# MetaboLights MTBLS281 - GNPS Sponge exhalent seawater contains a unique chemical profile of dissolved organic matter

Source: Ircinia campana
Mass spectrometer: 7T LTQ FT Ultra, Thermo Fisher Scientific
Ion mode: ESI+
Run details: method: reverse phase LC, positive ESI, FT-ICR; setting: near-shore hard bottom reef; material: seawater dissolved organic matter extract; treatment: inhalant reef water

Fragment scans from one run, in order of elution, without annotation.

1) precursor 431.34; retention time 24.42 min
[253.2174,5.4] [271.1737,9.4] [329.9940,6.1] [359.1825,5.3]
[367.2946,6.0] [371.0534,14.1] [373.1017,4.9] [385.1561,12.5]
[387.4116,10.5] [388.2101,8.9] [395.1851,9.6] [399.3935,7.5]
[400.1029,5.6] [404.3601,6.2] [412.4334,7.6] [413.2334,100.0]
[414.2180,14.0] [431.3410,22.1]

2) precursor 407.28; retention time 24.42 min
[213.2254,12.0] [218.7891,11.8] [221.0585,49.1] [251.0451,9.0]
[253.0475,7.5] [264.9110,76.9] [301.2861,8.5] [303.0293,9.0]
[327.3250,8.4] [333.2283,8.8] [349.3297,9.2] [361.0947,30.4]
[363.2219,13.6] [371.1255,33.0] [379.3304,12.4] [379.9059,9.2]
[389.0251,100.0] [390.1139,17.8]

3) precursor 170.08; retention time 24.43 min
[110.0322,9.3] [111.0308,24.8] [112.1233,3.7] [114.0572,4.8]
[123.9952,7.5] [128.0469,33.5] [128.9241,5.2] [151.9488,100.0]

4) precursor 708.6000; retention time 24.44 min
[302.1907,21.8] [355.3893,17.0] [360.1958,30.2] [461.2484,14.2]
[488.2236,38.6] [545.7690,36.7] [554.2568,12.6] [575.2210,22.2]
[580.4113,19.0] [593.1293,20.9] [597.2302,16.7] [603.3697,28.3]
[645.9897,52.2] [664.6609,75.6] [665.4196,32.7] [672.4251,20.2]
[690.2124,100.0] [691.2404,41.1]

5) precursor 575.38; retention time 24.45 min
[306.9883,36.4] [329.2444,22.4] [362.8200,16.3] [375.1324,33.6]
[385.3862,17.1] [417.3049,20.1] [455.4872,18.4] [501.2666,21.0]
[512.9686,29.5] [517.8931,28.4] [529.3268,20.8] [531.2025,26.5]
[533.5256,41.2] [539.0139,33.5] [557.0693,100.0] [557.9445,35.7]
[558.4706,18.6] [566.3187,32.7]

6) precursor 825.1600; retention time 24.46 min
[342.1231,32.4] [444.7184,62.0] [512.5713,38.5] [527.5489,57.8]
[621.4529,36.7] [636.9658,50.9] [665.9935,50.2] [705.6705,59.0]
[709.5806,61.9] [736.7108,29.0] [742.9461,35.8] [762.3141,41.7]
[763.1377,69.9] [778.8987,100.0] [781.3948,83.4] [806.3122,65.5]
[807.1212,98.9] [808.1431,91.8]

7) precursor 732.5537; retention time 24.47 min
[292.1646,17.5] [425.0002,53.9] [448.9463,16.8] [471.8272,38.7]
[489.5980,30.6] [496.4337,38.8] [519.8694,8.9] [579.2000,15.8]
[639.4503,10.6] [660.8217,24.2] [674.4832,28.0] [681.7416,17.6]
[685.9938,17.0] [704.5357,55.5] [714.1108,100.0] [714.8331,22.5]
[715.4502,30.2] [722.9889,30.3]

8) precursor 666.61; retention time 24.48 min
[224.0459,31.2] [365.1851,17.4] [437.2521,27.6] [458.1044,31.8]
[543.2084,29.5] [594.5972,53.0] [612.2526,19.5] [620.5513,19.7]
[621.0775,17.3] [621.7572,22.0] [624.0768,41.0] [629.7881,33.6]
[631.0046,59.6] [635.1737,54.2] [636.8055,35.0] [648.9661,100.0]
[649.4791,17.2] [652.0541,26.7]

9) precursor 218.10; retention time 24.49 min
[125.9712,59.1] [133.9510,11.4] [136.0780,13.6] [149.0938,8.3]
[159.0873,10.7] [167.9480,84.1] [172.2095,15.1] [173.1401,7.9]
[174.1019,12.5] [175.1088,11.0] [176.1539,29.1] [177.0945,34.3]
[182.0493,14.5] [186.1052,52.9] [190.1074,42.1] [200.0319,100.0]
[201.0227,8.9] [203.1109,26.0]

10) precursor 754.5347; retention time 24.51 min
[273.9239,4.1] [387.0862,6.4] [571.4152,26.3] [579.1248,9.1]
[627.3109,4.9] [684.1638,3.4] [693.5551,6.4] [694.5053,4.4]
[695.2745,100.0] [736.2668,9.2] [737.9372,11.4] [754.5243,16.4]

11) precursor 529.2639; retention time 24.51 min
[251.2248,7.6] [285.3413,14.4] [303.1046,45.0] [371.3296,7.1]
[374.1148,6.6] [384.1725,16.2] [385.3445,9.8] [392.9106,8.8]
[400.9966,15.4] [457.2024,8.1] [465.4423,11.1] [468.0978,12.9]
[473.0889,9.9] [483.4191,6.6] [485.4680,14.3] [501.2885,8.8]
[511.2874,100.0] [512.3093,17.3]

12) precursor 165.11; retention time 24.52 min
[83.0781,20.8] [123.0070,14.4] [123.9533,75.8] [147.0966,17.8]
[148.0958,100.0]

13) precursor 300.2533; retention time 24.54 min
[89.9298,100.0] [145.9499,4.0] [159.9128,4.3] [178.9656,3.7]
[238.2258,4.8] [240.1829,3.1] [241.0834,5.6] [245.0616,13.5]
[254.1200,9.6] [255.2502,6.1] [256.1879,4.2] [258.0799,7.3]
[259.1362,6.3] [272.1789,7.0] [273.2926,5.7] [282.1687,29.2]
[283.1140,10.4] [285.2525,3.7]

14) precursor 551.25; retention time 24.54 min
[313.2646,10.8] [325.2680,42.6] [341.1277,17.1] [368.4381,9.4]
[376.2775,13.4] [391.1651,17.6] [421.1021,11.6] [423.2068,22.3]
[447.3488,10.5] [465.0719,7.1] [476.1786,8.9] [497.0563,7.7]
[506.3355,19.9] [506.8877,12.4] [507.4094,14.9] [523.1489,15.3]
[533.3151,100.0] [536.0373,7.4]

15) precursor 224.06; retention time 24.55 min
[150.1002,5.2] [164.9129,8.3] [167.9525,100.0] [178.0926,6.5]
[182.0295,5.2] [182.8199,22.9] [205.0819,22.7] [206.1035,20.7]
[207.0183,5.3]

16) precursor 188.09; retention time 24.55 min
[60.0307,3.7] [83.9624,17.1] [110.0611,17.0] [110.9660,8.1]
[118.0383,3.6] [125.8601,45.5] [127.9177,9.0] [138.0307,8.0]
[139.9863,5.0] [142.0415,5.6] [144.9939,5.1] [146.0206,21.9]
[147.0958,24.2] [156.0719,30.9] [160.1425,9.8] [170.0186,100.0]
[171.1271,19.3] [173.1497,5.5]

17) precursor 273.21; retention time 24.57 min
[185.0023,7.6] [199.0563,49.1] [217.0210,6.8] [227.1844,4.6]
[241.0272,100.0] [245.2561,3.2] [255.1401,13.4] [256.1900,7.4]
[259.0547,14.1]

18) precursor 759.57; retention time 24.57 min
[329.0345,16.2] [444.9808,23.5] [460.0838,22.1] [467.2011,19.5]
[487.2906,18.7] [512.8357,20.3] [641.2411,50.1] [647.2439,33.2]
[679.1625,45.9] [680.6589,36.4] [688.4094,17.9] [695.4254,56.8]
[696.3928,23.4] [715.1669,28.8] [716.5426,100.0] [727.7370,54.5]
[730.1979,28.9] [740.9907,25.7]

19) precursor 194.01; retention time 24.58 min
[81.0948,14.9] [123.9575,49.9] [133.0935,20.7] [134.9080,100.0]
[135.9225,67.7] [137.0484,26.7] [138.0024,25.1] [147.9167,18.3]
[150.0900,34.7] [150.9091,18.3] [152.0499,94.5] [153.0282,59.3]
[163.0707,31.9] [164.1750,17.6] [166.1921,54.5] [175.2070,25.2]
[176.0138,87.1] [177.0819,34.2]

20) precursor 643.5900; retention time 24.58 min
[227.1824,26.6] [348.1303,28.8] [360.0167,30.8] [458.3643,20.8]
[480.7559,20.0] [518.2773,17.1] [524.3958,40.8] [531.4539,30.9]
[586.9565,14.7] [589.2860,19.5] [593.4910,30.1] [597.0783,20.6]
[606.0350,40.9] [608.2253,62.8] [611.5925,38.7] [614.5102,19.1]
[625.2380,73.0] [626.2609,100.0]

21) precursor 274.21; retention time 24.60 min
[186.1207,3.6] [199.0069,13.4] [199.9667,37.9] [214.0669,5.6]
[215.9922,5.4] [218.0772,6.0] [228.0555,3.6] [230.0803,3.9]
[232.1129,5.4] [242.0033,100.0] [246.1225,9.7] [256.1041,24.3]
[259.0426,3.5] [260.1827,18.6]

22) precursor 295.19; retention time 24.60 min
[177.1399,7.7] [197.1596,8.2] [208.0641,14.3] [226.9228,6.5]
[235.1930,6.6] [236.1511,6.6] [236.8719,12.2] [238.1551,11.6]
[239.1163,6.4] [249.1919,15.9] [250.2496,12.7] [251.1611,8.3]
[253.0578,10.6] [259.1116,8.2] [267.1225,17.8] [276.2740,6.9]
[277.0470,100.0] [278.1949,14.1]

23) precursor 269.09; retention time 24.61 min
[135.0571,6.8] [158.1523,12.2] [193.9678,42.1] [194.9813,100.0]
[196.0601,6.6] [199.0491,6.7] [209.0988,12.1] [212.0027,6.9]
[219.1291,5.7] [223.0365,13.2] [225.0891,8.8] [225.8775,14.6]
[227.1009,6.7] [227.9947,12.6] [233.1353,6.2] [241.0935,14.1]
[250.9904,83.9] [252.2515,9.3]

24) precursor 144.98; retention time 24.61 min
[58.9702,5.8] [83.9250,5.9] [88.0445,15.5] [89.0737,8.7]
[97.0502,5.8] [99.0118,28.0] [100.9484,4.1] [102.8994,16.3]
[126.0328,5.2] [127.0152,100.0] [127.8602,7.6] [144.9814,65.8]

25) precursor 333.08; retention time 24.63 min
[220.8803,8.8] [223.2448,9.4] [225.0984,9.6] [255.1354,12.3]
[269.2787,8.7] [272.7709,9.2] [275.0630,10.6] [277.2076,11.0]
[286.2795,19.4] [287.1375,16.9] [288.0466,14.7] [289.2858,13.7]
[291.1870,11.0] [297.1845,21.3] [301.2844,9.5] [305.0618,32.6]
[314.3657,13.3] [315.1261,100.0]

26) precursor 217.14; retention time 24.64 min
[90.9703,4.1] [121.8624,5.5] [129.0729,6.6] [133.0522,8.2]
[135.1069,6.8] [146.9838,6.0] [160.9860,8.0] [171.0056,21.3]
[172.2209,7.0] [174.1889,5.9] [175.1055,21.2] [176.1198,16.2]
[181.1297,8.1] [188.1230,4.7] [189.1421,15.9] [199.0566,100.0]
[200.0009,12.7] [202.2406,4.2]

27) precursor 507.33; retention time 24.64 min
[307.2346,10.8] [323.2359,11.9] [330.1088,12.0] [350.1565,9.5]
[367.1317,12.1] [381.2218,44.0] [419.3640,19.5] [421.3134,17.2]
[428.9073,8.7] [435.0970,9.0] [447.2274,10.1] [460.8316,13.3]
[461.3819,12.9] [463.2330,23.0] [471.0663,59.1] [479.4072,14.3]
[489.0329,100.0] [490.0630,28.4]

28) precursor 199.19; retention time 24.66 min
[67.0301,4.2] [82.0089,5.9] [82.9606,23.1] [84.0821,8.7]
[93.9772,8.7] [98.0388,7.8] [100.0101,9.8] [106.9734,6.2]
[112.0636,4.6] [125.1439,10.3] [139.1224,15.1] [142.9501,15.0]
[153.0465,9.1] [155.0953,6.4] [167.0944,6.0] [170.9898,20.0]
[181.0520,100.0] [182.0272,20.9]

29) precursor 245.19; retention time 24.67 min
[144.0265,11.6] [160.9500,17.9] [174.1991,14.7] [175.1313,97.2]
[185.0725,38.9] [186.1077,20.7] [187.1160,25.9] [189.1454,12.8]
[199.1657,27.6] [200.1319,16.3] [202.0686,31.7] [203.1188,34.8]
[209.1070,14.4] [215.2175,12.3] [217.0777,72.8] [227.0710,100.0]
[228.2160,48.5] [230.2001,35.8]

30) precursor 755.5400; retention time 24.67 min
[288.8288,4.7] [314.1776,7.9] [391.3615,24.7] [417.0391,5.9]
[543.2952,12.6] [572.6285,21.7] [594.3262,6.1] [609.9812,8.8]
[611.3852,11.1] [627.4290,15.0] [635.4644,11.0] [688.1940,8.1]
[695.4885,17.1] [696.3554,100.0] [719.5758,11.5] [723.6580,12.7]
[737.2040,27.4] [738.2599,9.8]

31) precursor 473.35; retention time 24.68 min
[277.0787,7.4] [330.2886,9.5] [333.2753,11.3] [413.2849,62.4]
[414.0160,19.7] [416.2675,12.1] [427.1536,15.0] [428.3539,14.9]
[429.3561,31.0] [431.2867,100.0] [431.9251,12.9] [437.3076,13.6]
[439.1743,6.8] [440.9113,9.1] [446.1899,21.6] [455.1971,95.7]
[456.1163,14.4] [456.8174,7.6]

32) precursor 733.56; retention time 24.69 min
[277.9916,24.4] [412.9225,21.8] [432.1772,28.2] [497.1502,55.2]
[504.8646,23.0] [510.4829,26.8] [512.8744,19.5] [544.1406,29.7]
[587.6958,26.1] [645.2412,21.9] [665.2858,25.0] [670.9460,26.9]
[674.5032,24.6] [686.6437,58.2] [688.7665,52.7] [692.2698,80.9]
[698.6105,19.3] [715.2435,100.0]

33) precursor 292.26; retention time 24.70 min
[168.0099,4.5] [219.0929,100.0] [231.1110,5.2] [246.0990,9.1]
[248.2410,4.3] [250.2928,4.1] [264.2267,6.9] [274.2251,38.5]
[275.1071,18.8]

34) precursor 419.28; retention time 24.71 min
[171.1330,6.8] [221.2234,6.1] [232.2456,6.2] [258.9087,6.3]
[293.0969,83.4] [315.1363,9.3] [335.2527,6.0] [359.2490,8.1]
[373.2579,7.7] [375.1050,20.4] [376.3182,16.7] [383.2109,12.0]
[384.3931,6.7] [387.0633,9.8] [389.0471,8.4] [391.2868,16.1]
[401.0527,100.0] [403.8143,25.8]

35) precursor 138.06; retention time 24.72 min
[84.9543,4.8] [95.0492,3.6] [95.9780,100.0] [96.9325,23.2]
[107.8956,17.6] [109.9283,41.0] [111.0504,4.1] [119.9517,24.3]
[121.0207,17.3]

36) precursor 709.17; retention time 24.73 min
[257.0325,64.3] [331.1219,40.4] [455.7546,37.1] [463.0912,72.0]
[518.7963,28.2] [560.7197,72.1] [581.0752,41.1] [592.9919,28.3]
[610.9459,37.8] [628.0204,56.3] [633.2430,39.7] [637.5492,27.1]
[645.1727,46.3] [651.3419,86.3] [665.1723,54.7] [673.5585,78.4]
[690.2975,54.1] [691.2280,100.0]

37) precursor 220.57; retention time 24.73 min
[136.0437,9.9] [149.0903,7.9] [149.9273,18.1] [160.1642,10.5]
[162.1149,11.7] [164.1201,19.6] [175.1580,16.3] [176.1282,12.2]
[177.0606,25.5] [177.9777,13.1] [179.1662,25.1] [180.1814,11.8]
[190.1190,10.7] [192.1644,11.9] [193.1250,19.8] [202.0363,100.0]
[202.9488,99.6] [204.2240,37.2]

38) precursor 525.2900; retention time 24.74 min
[324.3085,18.5] [350.9951,12.9] [352.0921,18.3] [411.3230,17.2]
[430.3956,21.7] [443.1780,18.6] [446.0455,13.4] [453.4232,24.9]
[456.9809,18.9] [466.3315,13.3] [481.3165,14.7] [482.1944,31.7]
[491.0618,12.2] [497.0657,16.3] [506.8163,100.0] [507.4363,60.9]
[508.0120,75.3] [510.4854,34.1]

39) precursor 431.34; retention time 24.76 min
[244.9814,4.8] [304.1030,7.6] [331.2820,10.7] [343.0826,4.1]
[358.2366,11.1] [359.1917,4.7] [367.0692,5.2] [371.3109,8.4]
[387.1734,12.9] [388.2575,12.5] [389.3091,4.8] [395.2828,6.8]
[401.0984,4.5] [403.1500,8.4] [404.1261,11.9] [413.2102,100.0]
[414.1843,34.2] [422.2666,4.9]

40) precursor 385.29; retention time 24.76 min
[205.1311,18.8] [217.2429,20.0] [253.0953,14.1] [255.1660,14.8]
[269.0209,12.6] [305.1423,22.4] [310.2182,16.2] [314.1903,17.9]
[324.1415,13.8] [339.0364,13.9] [341.2559,41.8] [342.1581,30.5]
[347.0613,15.4] [349.2470,26.5] [352.9187,16.9] [357.2080,13.1]
[367.1697,100.0] [368.2320,33.9]

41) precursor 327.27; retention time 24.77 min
[142.9243,6.2] [185.1550,5.7] [189.2165,5.4] [213.0414,8.4]
[227.2705,5.4] [253.1036,5.7] [267.0905,11.5] [268.0132,6.6]
[280.9729,10.0] [284.0753,3.9] [285.1569,7.1] [291.0844,10.1]
[295.2263,7.7] [298.1479,4.0] [299.2663,5.8] [300.2095,10.4]
[309.3190,100.0] [310.2019,8.4]

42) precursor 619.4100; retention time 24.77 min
[284.2413,11.3] [394.2374,5.6] [419.7430,5.4] [453.4030,6.7]
[459.5356,7.0] [487.0580,6.7] [491.2632,14.2] [502.8988,6.8]
[531.3996,5.4] [538.9510,8.5] [540.9687,5.6] [558.9677,6.5]
[575.2073,8.3] [582.8623,8.8] [601.0223,26.4] [602.1260,23.5]
[602.8068,6.9] [619.4074,100.0]

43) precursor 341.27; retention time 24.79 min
[148.1051,6.5] [202.9601,9.8] [205.0532,9.7] [236.9122,6.1]
[240.9868,8.9] [244.0710,6.7] [257.1025,7.9] [281.1944,13.3]
[295.1366,12.8] [297.0201,11.5] [298.1396,17.4] [299.3162,16.6]
[305.2296,11.1] [309.1172,6.2] [313.1254,11.4] [323.0921,100.0]
[324.1747,30.9] [326.0290,6.6]

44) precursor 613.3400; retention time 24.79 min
[281.1696,22.7] [324.2471,34.5] [327.2494,29.8] [347.0891,28.0]
[454.8633,28.4] [505.2389,26.8] [508.8438,27.7] [515.5551,38.0]
[517.4763,33.8] [529.1766,31.8] [539.1495,29.7] [568.3154,21.1]
[569.1849,42.0] [576.9156,35.4] [582.0889,21.8] [595.2407,100.0]
[596.5630,49.9] [597.7542,31.2]

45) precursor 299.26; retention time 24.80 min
[177.0063,7.0] [226.0817,5.7] [226.9847,6.1] [239.2156,8.8]
[240.1225,19.4] [243.0840,21.7] [249.2096,8.9] [253.0766,10.1]
[254.0761,20.0] [255.1274,17.7] [256.2173,11.4] [257.1030,25.8]
[263.1328,21.3] [269.2313,5.2] [271.1019,10.8] [281.0784,100.0]
[282.1658,19.5] [284.2059,5.9]

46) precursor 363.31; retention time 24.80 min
[194.0919,7.2] [195.1613,100.0] [248.1252,8.4] [249.8622,9.2]
[253.0313,7.5] [281.0287,8.7] [295.1661,10.1] [303.0135,9.2]
[305.1203,11.8] [309.3149,30.9] [318.2295,7.0] [325.3570,7.7]
[335.0417,13.1] [337.1638,8.5] [344.3912,8.7] [345.1382,65.7]
[346.1229,28.6] [348.2262,10.0]

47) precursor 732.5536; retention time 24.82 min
[286.2487,70.6] [287.9694,23.5] [290.2055,21.1] [299.1654,59.1]
[341.3430,46.3] [365.1714,38.9] [386.0391,27.2] [475.9549,32.1]
[478.3788,45.2] [506.4543,16.9] [568.7939,28.8] [604.1837,60.8]
[612.9331,66.4] [642.9833,100.0] [686.2074,37.9] [696.8632,25.4]
[715.3090,80.3] [723.8349,41.2]

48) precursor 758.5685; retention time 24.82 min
[361.3620,33.2] [363.3372,43.0] [374.4096,70.2] [455.3693,95.2]
[468.3613,24.8] [506.1612,74.4] [589.8703,28.2] [631.1989,29.5]
[639.3127,32.5] [658.4116,28.2] [662.0301,30.7] [669.7326,44.9]
[711.9575,89.3] [712.7834,45.8] [715.3221,55.8] [720.4672,62.8]
[722.1460,31.9] [740.0405,100.0]

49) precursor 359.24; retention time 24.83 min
[186.0996,7.8] [204.2251,4.6] [247.2992,6.4] [251.0857,8.0]
[291.2838,9.3] [298.1773,4.5] [300.3305,10.6] [313.0818,4.2]
[315.2475,6.7] [316.2951,8.6] [317.1845,14.6] [320.2139,5.9]
[328.0061,9.0] [331.2485,12.3] [341.2044,100.0] [342.2135,20.7]
[343.0589,6.4] [344.1665,6.7]

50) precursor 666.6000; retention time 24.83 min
[322.1531,39.3] [373.1371,59.0] [412.2435,52.7] [423.1654,28.8]
[426.0777,26.5] [472.3993,37.2] [525.4973,40.1] [556.0098,30.1]
[597.7505,35.4] [607.6116,35.6] [618.2064,62.9] [621.1071,51.7]
[622.1749,40.2] [627.9329,45.6] [630.7848,78.2] [644.2366,42.1]
[647.9994,100.0] [649.4061,27.3]

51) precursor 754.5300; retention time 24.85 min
[536.4024,11.4] [559.4333,4.2] [571.4201,13.8] [572.2802,3.7]
[581.4298,8.7] [630.4049,3.9] [639.2703,4.2] [651.3943,4.7]
[685.9010,8.4] [694.7769,28.2] [695.3726,100.0] [707.7889,3.6]
[717.9301,3.4] [736.1264,18.0] [736.8690,10.7]

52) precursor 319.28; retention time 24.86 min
[150.9355,6.9] [203.1278,4.5] [204.0356,6.8] [221.0529,6.9]
[239.0690,6.3] [240.0875,4.9] [259.1366,13.6] [260.2162,6.4]
[260.7209,4.8] [273.1555,24.3] [274.8379,13.5] [276.9158,12.5]
[277.8401,15.5] [287.2969,5.7] [292.2273,7.9] [301.1071,100.0]
[302.0688,13.9] [305.1047,5.6]

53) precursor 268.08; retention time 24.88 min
[193.9523,100.0] [208.0852,4.2] [209.1143,4.5] [226.1476,3.4]
[250.1297,14.7]

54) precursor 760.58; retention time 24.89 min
[394.1213,10.0] [427.2458,21.5] [429.3358,43.1] [464.3677,19.4]
[478.2513,26.0] [479.1962,14.2] [593.6971,13.9] [617.3599,53.9]
[628.6962,22.5] [629.3759,18.6] [673.2536,13.4] [674.3265,29.6]
[686.4451,17.7] [692.2871,25.8] [716.0371,9.8] [732.9565,17.6]
[742.1549,100.0] [744.1646,14.5]

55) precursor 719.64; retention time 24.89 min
[319.0955,41.0] [355.1328,17.1] [374.3889,42.9] [377.2888,20.8]
[444.0291,13.4] [453.8697,34.4] [462.8027,12.3] [473.2366,20.6]
[475.4120,28.1] [651.6710,25.7] [656.0493,12.4] [675.3612,14.6]
[687.2064,25.1] [691.0038,21.5] [691.7799,18.4] [701.2255,41.7]
[701.8033,13.8] [702.3370,100.0]

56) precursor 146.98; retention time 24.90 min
[86.0324,4.4] [105.9054,100.0] [119.0481,8.7] [129.0714,14.7]
[129.8327,4.1]

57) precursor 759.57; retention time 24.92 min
[347.3155,70.5] [359.1669,47.4] [457.4104,42.0] [473.0929,64.6]
[548.8699,72.9] [549.4781,37.2] [560.4567,27.6] [631.2689,86.5]
[671.4912,42.1] [679.5387,27.9] [715.0182,46.0] [715.5491,48.9]
[724.2780,100.0] [730.7036,27.9] [731.4752,29.1] [740.8973,54.9]
[741.4018,94.0] [741.9570,63.7]

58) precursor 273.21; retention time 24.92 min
[185.0717,5.3] [199.0157,47.0] [216.9031,3.7] [227.0464,5.5]
[229.1970,6.8] [231.1647,3.8] [237.1928,3.1] [241.0224,100.0]
[243.1262,3.3] [245.1373,17.1] [255.0795,29.3] [256.1522,6.6]
[258.9276,14.5]

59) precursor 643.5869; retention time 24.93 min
[347.2354,18.4] [440.1557,18.7] [515.4182,29.2] [516.4887,23.0]
[528.2280,18.8] [532.3649,21.4] [539.3906,21.0] [540.9760,22.5]
[545.5002,35.8] [562.0607,32.7] [563.6998,18.0] [596.8121,24.0]
[607.3474,24.2] [608.1389,29.8] [616.0480,51.7] [625.0203,100.0]
[626.2280,30.0] [635.1506,70.3]

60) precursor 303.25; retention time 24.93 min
[204.0735,5.8] [204.9526,4.1] [220.1116,4.2] [233.2932,4.4]
[243.0695,5.5] [244.1943,10.1] [247.3030,3.8] [257.1887,18.7]
[258.1743,7.8] [259.2647,4.1] [259.9413,4.2] [261.0996,3.6]
[266.9320,4.5] [273.3099,8.2] [275.0597,4.0] [276.1798,5.2]
[285.1815,100.0] [286.2257,25.0]

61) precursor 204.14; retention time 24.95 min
[84.0309,3.7] [125.9325,71.6] [138.0179,15.1] [143.8760,5.2]
[148.0234,3.1] [162.1722,9.8] [168.0775,39.2] [176.0990,7.3]
[186.0285,100.0] [187.0348,4.2] [189.1497,19.2]

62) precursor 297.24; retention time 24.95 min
[166.8774,5.1] [198.2307,5.0] [203.2015,5.8] [210.1461,4.9]
[210.9374,4.7] [216.0873,4.5] [233.0401,5.6] [235.0980,5.6]
[237.1574,4.6] [241.1995,11.1] [252.1962,6.5] [253.0276,8.8]
[255.1369,12.5] [261.1120,15.7] [269.1966,5.7] [270.1515,22.3]
[279.0687,100.0] [280.0965,31.1]

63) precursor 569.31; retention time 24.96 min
[320.0905,21.3] [331.0971,17.5] [380.0544,22.1] [430.7753,26.2]
[442.2826,24.3] [493.4150,31.8] [500.9813,20.5] [506.7985,17.1]
[511.1701,35.6] [522.2905,34.0] [523.9025,25.0] [525.0880,50.1]
[525.6399,33.5] [534.0247,18.4] [541.3398,22.5] [550.2714,28.6]
[550.9482,100.0] [552.3429,50.8]

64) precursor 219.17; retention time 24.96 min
[135.0237,3.3] [137.0760,3.7] [145.1093,3.8] [147.0861,3.2]
[160.1147,4.4] [160.9101,6.3] [175.0058,3.9] [176.0723,5.0]
[176.9945,21.6] [189.1073,7.1] [191.0944,13.4] [201.0870,11.3]
[202.1038,12.5] [203.1367,100.0] [205.2203,5.8]

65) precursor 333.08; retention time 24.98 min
[189.0056,8.6] [253.0813,7.6] [259.1380,7.7] [262.0923,10.6]
[263.1799,8.4] [270.2878,9.2] [271.0465,9.2] [272.1365,22.3]
[273.1835,9.9] [286.0358,7.4] [287.2730,29.5] [290.2676,16.8]
[301.0688,6.8] [304.2913,10.6] [305.2071,19.6] [314.1876,41.0]
[315.1551,100.0] [316.1439,19.8]

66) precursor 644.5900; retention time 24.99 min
[312.2051,40.6] [321.0697,51.2] [356.1462,34.0] [461.4060,93.9]
[524.3667,80.7] [526.7986,46.6] [528.9984,39.6] [541.2116,62.3]
[575.6445,45.5] [583.5369,82.5] [584.6439,46.7] [585.5738,71.3]
[587.5165,34.8] [597.9461,63.8] [599.1328,51.0] [600.3551,54.4]
[601.3598,60.1] [627.0013,100.0]

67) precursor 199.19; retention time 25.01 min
[69.9985,11.3] [73.0430,10.0] [80.9442,15.8] [82.9525,18.7]
[84.0796,15.9] [96.0007,12.7] [98.0782,19.5] [108.0160,15.4]
[113.9899,17.7] [136.8955,9.6] [138.1116,12.6] [139.0670,38.3]
[140.0767,9.5] [153.0913,33.2] [163.0565,14.7] [171.0109,43.4]
[181.1023,100.0] [182.0110,13.0]

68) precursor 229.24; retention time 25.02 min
[109.0620,8.1] [121.0321,9.6] [142.0664,10.9] [148.0068,16.5]
[167.2125,16.7] [169.1377,17.2] [169.9608,29.9] [184.1303,7.9]
[186.1278,25.1] [188.1293,30.8] [192.9433,12.1] [197.0709,10.1]
[198.2524,24.4] [200.9034,91.2] [202.0543,16.9] [211.0643,100.0]
[212.1698,45.3] [214.1867,20.6]

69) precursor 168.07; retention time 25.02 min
[60.0425,3.7] [98.0933,11.1] [109.0742,10.2] [109.9092,6.2]
[123.9705,8.9] [124.9191,3.9] [125.9510,97.0] [127.0256,16.6]
[136.0495,8.9] [138.0136,40.6] [140.0358,29.6] [150.0364,34.3]
[168.0687,100.0]

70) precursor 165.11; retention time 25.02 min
[81.0174,9.7] [82.8655,50.6] [108.9656,3.2] [119.0512,13.3]
[121.9737,14.0] [124.1518,77.5] [125.1133,3.3] [137.1087,85.3]
[138.0549,4.2] [147.1690,48.5] [148.1641,100.0] [149.9548,20.4]

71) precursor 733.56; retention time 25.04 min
[242.9199,33.4] [357.1664,27.5] [400.2111,17.8] [471.4487,24.8]
[477.4180,80.9] [486.9463,25.7] [498.4732,49.7] [606.4406,26.4]
[613.0873,35.1] [648.9445,15.4] [673.3097,39.9] [678.1343,20.3]
[689.1605,19.3] [689.8622,16.9] [697.2853,27.3] [705.3445,34.7]
[714.9771,100.0] [715.7443,83.3]

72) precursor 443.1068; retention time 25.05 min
[185.0652,23.0] [237.1384,27.3] [255.0991,50.2] [269.2730,17.6]
[273.1243,10.1] [279.2165,10.9] [297.1595,20.5] [315.0324,100.0]
[315.9776,17.0] [380.2817,10.6] [396.9739,15.6] [398.3308,12.2]
[399.0837,14.1] [401.1414,11.4] [414.1394,17.8] [415.0806,11.5]
[424.1431,24.1] [425.0697,67.0]

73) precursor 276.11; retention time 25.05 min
[135.9583,7.5] [138.1098,11.4] [197.0536,8.6] [202.1526,9.1]
[217.1800,14.3] [217.8668,10.0] [220.1337,18.4] [230.1248,34.9]
[231.2609,10.2] [232.1015,26.9] [233.2853,9.5] [240.2427,19.3]
[244.2119,12.2] [247.3014,15.9] [248.1428,14.2] [258.1015,100.0]
[259.0909,26.4] [261.1473,15.2]

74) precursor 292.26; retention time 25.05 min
[219.1098,100.0] [220.2798,4.5] [232.2356,5.4] [233.0148,6.3]
[246.0510,11.8] [248.1316,6.5] [249.2958,3.9] [250.2069,3.4]
[256.0223,4.4] [260.1766,3.0] [262.0045,3.2] [264.2536,6.2]
[264.9948,5.3] [274.1866,41.4] [275.1817,18.8]
